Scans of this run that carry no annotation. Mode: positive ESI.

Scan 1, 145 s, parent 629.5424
612.483 3703
612.396 351
611.394 362
594.483 1216
588.496 833
569.339 1714
547.359 10000
546.356 1091
488.281 3357
487.276 546
466.239 2471
465.239 741
416.258 2848
415.250 1856
394.209 409
372.232 538
351.260 498
346.024 468
296.229 480
295.231 740
177.111 835
133.086 1109
104.108 402
89.060 449
59.061 890

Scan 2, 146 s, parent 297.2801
297.276 2240
280.165 4321
279.232 1508
265.251 983
256.261 3662
247.242 554
206.090 2817
205.088 1119
150.026 9219
149.022 10000
135.113 304
121.102 311
121.031 419
95.089 328

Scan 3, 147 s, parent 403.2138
403.211 7871
362.250 630
362.221 477
343.202 1620
321.211 10000

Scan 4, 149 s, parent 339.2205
339.222 1011
321.212 10000
307.263 322
59.063 302

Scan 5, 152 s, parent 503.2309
503.238 5526
485.427 582
433.176 450
433.154 2356
377.094 10000
369.273 369
321.030 2888
241.062 373
175.016 953
147.021 603

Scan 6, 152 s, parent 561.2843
561.288 10000
544.488 284
544.456 379
543.476 820
543.390 126
525.451 124
501.388 273
501.283 242
501.189 363
479.223 178
479.199 571
441.150 170
321.233 194
119.090 118
59.062 539

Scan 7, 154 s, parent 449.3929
431.388 887
431.354 4880
413.343 4991
403.356 1716
389.342 1264
385.342 419
337.017 392
279.235 1070
181.008 574
59.061 10000

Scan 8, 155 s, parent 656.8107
656.809 3157
654.336 1620
648.300 404
640.312 1521
639.309 10000
637.305 8853
583.244 3850
582.247 861
581.241 2722
527.188 835
526.183 359
525.180 671

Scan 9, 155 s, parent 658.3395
658.348 2642
641.318 10000
640.310 961
639.310 900
638.297 633
637.307 407
585.254 2454
584.255 1055
582.247 486
396.091 314

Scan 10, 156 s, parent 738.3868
637.307 10000
581.244 3257
525.183 707
102.128 6611
102.091 1449

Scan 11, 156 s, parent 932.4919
932.490 1674
654.332 5366
637.307 10000
581.241 965

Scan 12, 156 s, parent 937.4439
937.440 10000
659.290 9604
301.141 3853

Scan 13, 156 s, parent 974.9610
974.957 8667
660.287 411
659.287 7129
654.330 2233
639.308 401
638.309 945
637.305 10000
581.241 1030

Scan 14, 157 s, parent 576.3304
576.335 10000
558.462 2915
541.463 345
540.449 586
531.273 9536
462.362 542
444.359 312
411.189 360
404.371 358
404.346 298
397.199 1312
307.115 415
280.167 446
263.128 1202
133.066 432
119.084 1895

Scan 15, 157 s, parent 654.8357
638.310 5273
637.305 10000
582.246 1527
581.242 4863
526.185 312
525.180 1418
393.087 461
337.023 454

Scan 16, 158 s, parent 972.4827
972.481 3320
654.332 3806
638.308 804
637.305 10000
581.242 1426

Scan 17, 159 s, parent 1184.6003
1184.602 6567
654.331 340
637.302 961
548.301 1249
531.274 10000
397.200 474

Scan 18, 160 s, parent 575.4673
575.468 10000
557.461 3379
543.415 181
539.445 517
521.445 282
515.345 454
475.381 148
461.366 767
445.338 122
425.345 275
403.358 746
389.345 309
387.361 105
333.287 108
323.280 104
305.246 103
291.232 167
280.162 789
279.232 167
279.160 781
277.219 131
206.086 204
205.087 379
150.028 144
149.022 482

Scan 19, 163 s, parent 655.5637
638.311 10000
582.248 3350
581.245 599
526.185 742

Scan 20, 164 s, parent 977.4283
917.404 7244
917.343 2022
916.466 4041
875.329 988
853.302 1949
696.384 2643
695.352 2641
675.278 1446
659.304 3144
659.287 10000
553.281 2355
553.251 785
369.295 3207
341.280 2467
341.242 4316

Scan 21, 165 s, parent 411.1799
411.186 9853
394.366 702
393.368 3199
393.326 1314
393.284 2278
379.317 1935
370.235 1913
351.244 869
351.207 1491
337.263 1299
333.274 645
329.248 1402
327.090 599
324.196 477
310.211 10000
310.174 584
309.233 1359
309.211 2913
301.142 613
277.111 1838
215.112 648
143.152 740
135.080 770
133.141 637
133.095 510
133.065 5705
132.140 1218
59.063 4907

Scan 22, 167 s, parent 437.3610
437.360 10000
420.336 108
420.257 587
419.379 90
419.344 342
402.319 141
378.144 103
378.123 137
377.127 2313
295.202 91
279.049 206
261.041 807
235.060 162
217.060 375

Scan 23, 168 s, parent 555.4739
555.475 10000
520.444 238
519.484 143
519.348 143
495.318 186
421.171 300
420.195 86
420.175 86
355.075 157
327.211 113
301.138 72
59.062 1241

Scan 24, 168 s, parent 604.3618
604.364 10000
587.484 296
587.450 1331
531.282 422
531.264 352
463.343 263
441.312 504
326.301 110
326.271 1953
326.173 331
325.287 440
325.268 2265
324.279 3296
323.290 549
323.276 1168
119.083 200
74.105 401
74.097 1179
59.064 188

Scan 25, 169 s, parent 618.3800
618.371 10000
558.352 126
531.285 200
340.264 106
340.252 83
339.253 196
338.237 157
337.234 250
88.112 2443

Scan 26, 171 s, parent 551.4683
551.464 10000
534.449 236
534.289 735
534.255 289
533.461 7251
515.450 1804
515.425 348
510.231 308
497.469 304
497.437 899
491.323 340
417.374 510
401.343 319
373.309 219
279.233 351
59.063 305

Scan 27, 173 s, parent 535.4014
526.894 10000
526.876 4865
518.435 3127
518.411 625
518.381 625
518.288 1876
518.262 1876
517.471 2188
517.446 1874
517.385 625
517.355 2500
499.466 1842
499.448 2764
434.159 1145
319.192 1964
313.306 972
280.236 2759
256.964 3963
255.138 878
237.182 4865
177.119 1097
177.109 1097
133.086 2060
131.069 944
120.085 602
89.061 2852
59.062 950

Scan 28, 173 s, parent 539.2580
539.254 10000
522.439 125
522.420 551
521.378 498
504.413 399
483.188 786
479.264 94
479.197 103
373.101 83
279.233 93
253.131 102
253.119 212
231.076 599
185.071 146
184.072 677
175.015 593
159.080 1862
147.079 88
145.061 114
144.058 124
141.067 79
131.084 299
131.048 77
115.055 69
107.048 234
105.116 66
104.109 193
77.038 94

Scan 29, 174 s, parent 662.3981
662.396 10000
627.409 117
609.454 460
585.323 113
520.254 743
124.096 207
88.113 1073

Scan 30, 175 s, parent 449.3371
431.348 855
403.349 620
88.114 580
59.088 316
59.063 10000

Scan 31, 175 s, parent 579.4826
579.488 4963
561.493 1157
301.140 10000

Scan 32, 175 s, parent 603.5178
603.518 10000
601.571 114
586.375 112
585.501 154
585.370 112
562.258 206
549.422 81
545.287 176
545.276 54
543.386 324
543.362 229
435.169 462
379.111 135
325.273 136
323.276 1793
322.259 83
321.261 104
305.261 61
59.064 136

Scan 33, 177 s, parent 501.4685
484.426 1249
484.371 1249
483.411 1248
369.352 10000
301.132 985
111.093 399
59.062 3790

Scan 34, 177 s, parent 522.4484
522.448 7803
505.425 10000
504.413 1851
504.360 1295
487.421 3853
487.365 471
469.406 5029
451.402 363
445.287 360
349.313 308
291.230 510
240.243 463
219.169 379
163.154 327
109.107 402

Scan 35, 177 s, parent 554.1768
554.177 3153
537.153 936
420.182 472
371.100 10000
355.070 6124
341.021 332
297.083 614
281.051 1660
266.999 1381
223.064 2159
207.031 739

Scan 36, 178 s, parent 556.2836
539.434 723
539.255 10000
539.146 1262
521.429 334
521.144 668
483.201 905
373.100 5513
372.103 1278
371.226 641
371.102 1938
357.070 3743
356.072 608
355.071 1252
283.053 696
281.052 497
268.996 748
267.000 467
231.079 395
225.064 620
224.063 323
223.063 1044
207.032 379
159.079 1606

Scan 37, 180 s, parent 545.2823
545.281 4497
435.171 10000
379.106 859
229.002 2664
183.041 1135

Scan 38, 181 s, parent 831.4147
831.414 3325
771.381 312
553.255 10000
301.142 1361

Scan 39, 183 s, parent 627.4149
627.418 10000
610.491 319
610.400 966
592.487 247
567.380 225
434.372 1055
433.370 411
301.140 273
219.174 7212

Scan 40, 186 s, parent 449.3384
449.341 10000
431.378 235
417.163 229
389.263 456
389.243 226
367.283 1499
315.226 175
243.018 376
147.021 113
59.062 3459

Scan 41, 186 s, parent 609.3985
609.402 10000
592.484 247
592.436 294
591.419 256
574.498 252
574.460 215
573.453 168
556.430 138
433.367 4363
301.139 183
277.212 195
167.070 799
59.062 765

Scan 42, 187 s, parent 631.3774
631.379 10000
613.449 65
599.487 106
595.418 191
573.439 166
571.358 277
571.266 83
571.231 173
455.357 278
353.273 125
353.094 65
287.155 59
59.063 403

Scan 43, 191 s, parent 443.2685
443.268 6045
383.247 2573
341.233 412
324.232 378
323.226 10000
309.211 4551

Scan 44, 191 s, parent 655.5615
655.561 10000
638.308 4404
637.292 195
595.445 151
595.390 264
595.282 151
582.249 1298
526.201 565
525.182 159
377.119 150
59.061 654

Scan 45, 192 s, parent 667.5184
667.520 10000
625.514 52
607.499 918
383.249 342
327.220 71
323.225 1117
309.210 1621

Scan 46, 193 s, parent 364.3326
364.329 1322
347.311 4565
329.298 6299
328.292 484
327.294 312
323.226 10000
255.261 1131
254.258 651

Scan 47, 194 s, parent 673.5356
673.536 8809
613.510 914
389.263 588
367.283 1976
329.243 10000

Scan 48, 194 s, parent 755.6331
755.637 10000
697.506 423
695.552 169
695.515 1890
693.488 253
477.380 210
471.243 139
411.266 316
411.241 984
365.147 306
329.240 831
59.069 123
59.062 625

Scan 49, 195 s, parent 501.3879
501.392 10000
499.823 194
483.291 63
448.393 183
443.275 243
441.328 243
441.297 182
441.278 91
441.225 182
441.206 303
405.242 378
405.224 174
383.259 678
381.183 1115
367.281 166
323.223 1082
309.219 406
211.109 84
111.094 61
59.063 360

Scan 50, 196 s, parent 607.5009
607.496 5649
329.243 6416
323.225 1980
301.143 10000

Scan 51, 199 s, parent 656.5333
656.539 3188
639.515 400
639.332 10000
583.277 613

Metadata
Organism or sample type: Homo sapiens
Clinical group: diabetic
Neuropathy: present
Method: reversed-phase LC-MS positive mode QTOF
Material: plasma
Data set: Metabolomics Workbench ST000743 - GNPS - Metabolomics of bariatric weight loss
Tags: Metabolomics Workbench, ST000743, MS analysis
